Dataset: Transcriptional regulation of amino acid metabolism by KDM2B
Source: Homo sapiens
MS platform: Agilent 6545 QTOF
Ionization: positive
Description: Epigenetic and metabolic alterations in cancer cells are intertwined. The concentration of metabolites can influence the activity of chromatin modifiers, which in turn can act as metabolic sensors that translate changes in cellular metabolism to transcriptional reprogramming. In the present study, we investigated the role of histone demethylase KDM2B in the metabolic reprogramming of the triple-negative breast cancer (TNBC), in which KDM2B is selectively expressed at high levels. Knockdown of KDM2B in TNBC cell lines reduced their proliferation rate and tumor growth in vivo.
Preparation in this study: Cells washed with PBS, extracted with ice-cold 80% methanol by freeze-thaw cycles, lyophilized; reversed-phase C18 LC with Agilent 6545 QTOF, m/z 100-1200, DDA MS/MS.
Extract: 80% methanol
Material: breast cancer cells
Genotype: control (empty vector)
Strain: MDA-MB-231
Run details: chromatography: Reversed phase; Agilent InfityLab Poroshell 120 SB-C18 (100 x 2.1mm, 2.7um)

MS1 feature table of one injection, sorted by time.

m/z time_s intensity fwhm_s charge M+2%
385.128 136 1.3e7 5 1 3
401.123 136 6.2e6 4 1 4
193.067 136 3.8e6 5 2 -
201.065 136 2.9e6 4 2 -
383.112 136 2.2e6 3 1 -
320.091 136 1.7e6 4 1 -
486.171 136 1.5e6 4 - -
182.081 137 2.7e8 5 1 -
165.054 137 2.4e7 5 1 -
136.076 137 2.2e7 5 1 -
363.155 137 1.2e7 4 1 3
123.044 137 7.9e6 5 1 -
204.063 137 6.3e6 5 1 -
119.049 137 3.6e6 5 - -
147.044 137 3.2e6 5 - -
91.054 137 2.3e6 5 1 -
260.196 137 2.2e6 4 1 -
95.049 137 2.0e6 5 - -
344.133 137 1.9e6 8 1 -
322.106 140 1.2e7 4 1 4
338.101 140 9.0e6 6 1 4
132.065 141 5.7e6 5 - -
388.109 141 2.3e6 6 2 -
90.055 142 1.9e6 5 - -
263.195 153 6.2e6 4 1 -
132.102 154 5.6e8 6 1 -
86.097 154 9.9e7 6 1 -
154.083 154 4.8e6 6 1 -
218.138 157 1.4e7 5 1 -
268.103 158 7.2e6 5 1 1
198.087 159 4.3e6 4 1 -
154.083 164 3.1e6 6 1 -
132.102 164 5.9e8 6 1 -
263.196 164 5.0e6 5 1 -
86.097 165 6.3e7 6 1 -
380.111 165 4.8e7 5 1 4
402.093 166 1.9e6 5 1 -
322.105 173 1.8e6 4 1 3
284.098 174 4.8e6 4 1 1
86.060 174 1.5e6 3 - -
137.045 175 2.4e7 5 1 -
269.088 175 2.4e7 5 1 1
314.145 175 3.2e6 5 1 -
294.154 182 4.2e6 17 1 -
362.102 186 4.6e6 5 1 4
194.048 188 5.6e6 4 1 -
350.101 202 2.3e6 5 1 4
181.987 211 1.7e6 186 - -
144.047 212 2.1e6 4 - -
180.068 212 1.7e6 4 - -
162.058 213 2.4e6 4 - -
250.092 237 1.8e6 3 1 -
149.059 239 3.4e6 4 1 -
297.029 239 1.6e6 6 1 -
166.086 239 6.6e8 4 1 -
120.081 239 1.5e8 4 1 -
331.164 239 1.7e7 3 1 2
103.054 239 1.6e7 4 1 -
131.049 239 3.1e6 4 - -
188.068 239 2.9e6 5 1 -
107.049 239 2.5e6 5 1 -
95.049 239 1.8e6 4 1 -
491.143 241 1.7e6 4 1 -
434.121 246 2.9e6 5 1 4
328.138 251 3.0e6 8 1 2
163.976 256 6.0e6 359 - -
232.154 257 7.8e7 4 1 1
237.123 268 1.9e6 4 - -
220.118 270 2.3e8 4 1 1
265.175 270 6.9e6 4 1 -
202.107 270 2.6e6 4 - -
246.114 270 2.6e6 5 - -
203.138 270 2.4e6 4 1 -
242.099 270 2.3e6 5 1 -
319.034 270 2.3e6 5 - -
291.172 271 3.4e6 6 1 -
100.076 273 1.7e6 137 - -
195.122 278 2.3e6 4 1 -
261.144 280 2.4e6 4 1 1
493.196 280 1.5e6 6 1 4
152.128 300 1.8e6 4 - -
238.107 302 2.1e6 4 1 -
205.097 313 1.4e8 5 1 1
188.070 313 4.7e7 5 1 1
409.187 313 7.0e6 3 1 3
146.117 313 4.6e6 4 1 -
208.063 321 3.8e6 6 1 -
222.079 321 1.9e6 6 1 -
253.121 321 1.6e6 6 1 -
144.065 322 2.0e6 6 - -
192.069 323 3.6e6 4 1 -
298.096 324 2.4e7 4 1 4
314.091 326 2.6e6 6 1 4
135.101 328 2.4e6 4 - -
295.129 331 1.9e6 4 1 2
256.175 333 1.9e6 4 1 -
239.148 333 1.7e6 4 1 -
246.169 340 3.6e6 4 1 -
231.170 344 1.8e6 4 - -
132.102 353 4.5e6 6 - -
180.102 353 3.2e6 4 1 -
157.133 353 1.7e6 63 - -
115.075 353 3.9e7 6 1 -
97.065 353 3.4e6 6 1 -
173.028 355 1.6e6 337 - -
261.144 357 1.7e6 4 - -
114.092 360 6.1e6 5 - -
180.065 361 1.6e6 4 - -
335.105 367 2.1e6 4 1 4
196.002 371 5.7e6 357 1 -
442.147 376 2.0e6 4 1 3
300.201 378 2.5e6 6 1 -
305.187 383 5.4e6 4 1 2
454.248 383 4.1e6 4 2 -
260.129 383 3.8e6 4 1 -
234.133 384 7.4e7 4 1 1
279.191 384 4.1e6 4 1 -
265.154 392 1.5e6 4 1 -
194.081 401 4.9e6 4 1 -
239.138 401 2.5e6 5 1 -
318.190 406 1.5e6 30 1 -
344.227 414 5.6e6 7 1 2
329.149 416 1.6e6 4 1 -
149.117 418 2.4e6 6 1 -
113.096 420 2.7e6 8 - -
245.185 436 4.4e6 4 1 1
388.254 445 9.4e6 5 1 3
950.291 456 1.7e6 6 1 -
950.490 456 1.5e6 5 1 -
88.076 459 8.1e6 51 1 -
170.096 459 5.1e6 21 - -
175.090 459 3.8e6 24 - -
133.079 459 2.4e6 18 - -
159.112 459 2.2e6 192 1 -
179.063 459 1.5e6 34 - -
953.292 461 2.7e6 4 - -
953.090 461 2.5e6 5 - -
953.494 461 1.9e6 4 - -
952.894 461 1.8e6 5 - -
794.412 461 1.8e6 5 - -
171.149 465 8.5e6 120 1 -
187.126 465 1.7e6 34 - -
646.770 466 2.4e6 6 - -
646.912 466 1.6e6 6 - -
419.315 466 1.5e6 35 1 -
948.086 466 5.3e6 6 - -
948.487 466 3.6e6 6 - -
677.637 466 3.5e6 6 - -
592.933 466 3.3e6 5 - -
904.871 466 3.1e6 6 1 -
677.349 466 2.9e6 6 1 -
646.626 466 2.9e6 6 - -
565.923 466 2.7e6 5 - -
904.671 466 2.6e6 5 1 -
905.071 466 2.5e6 6 1 -
565.799 466 2.5e6 5 2 -
566.048 466 2.5e6 5 - -
677.780 466 2.4e6 6 - -
646.481 466 2.4e6 6 1 -
754.228 466 2.3e6 5 - -
948.688 466 2.2e6 6 - -
754.062 466 1.9e6 5 3 -
1130.838 466 1.9e6 6 1 -
947.684 466 1.9e6 6 - -
566.175 466 1.8e6 5 - -
905.271 466 1.7e6 6 - -
1130.586 466 1.6e6 5 2 -
754.562 466 1.5e6 5 - -
592.807 467 2.5e6 5 2 -
593.183 467 2.2e6 5 - -
948.287 468 4.7e6 6 1 -
790.240 468 4.4e6 6 1 -
677.494 468 3.7e6 6 - -
790.074 468 3.1e6 6 3 -
790.576 468 3.0e6 5 - -
593.057 468 2.9e6 5 - -
789.907 468 1.5e6 6 1 -
947.885 469 3.6e6 6 - -
1184.855 469 1.8e6 6 1 -
335.105 469 4.1e7 5 1 4
432.280 473 7.7e6 4 1 4
279.170 481 5.5e6 4 1 -
204.136 483 1.9e6 5 2 -
407.264 483 1.7e6 5 1 3
111.117 491 1.1e7 4 1 -
129.127 491 1.6e6 4 - -
192.196 491 1.6e6 4 1 -
476.307 497 6.1e6 5 1 4
393.173 507 8.6e7 4 1 2
204.122 507 2.1e6 5 1 -
520.332 519 4.3e6 4 1 5
185.164 519 4.2e6 11 1 -
185.164 538 4.1e6 9 1 -
564.357 538 2.5e6 4 1 5
163.133 540 1.6e7 5 1 -
180.159 540 6.6e6 5 1 -
208.190 540 3.7e6 5 1 1
117.091 540 3.2e6 5 - -
109.101 550 1.2e8 5 1 -
127.112 550 2.4e7 6 1 -
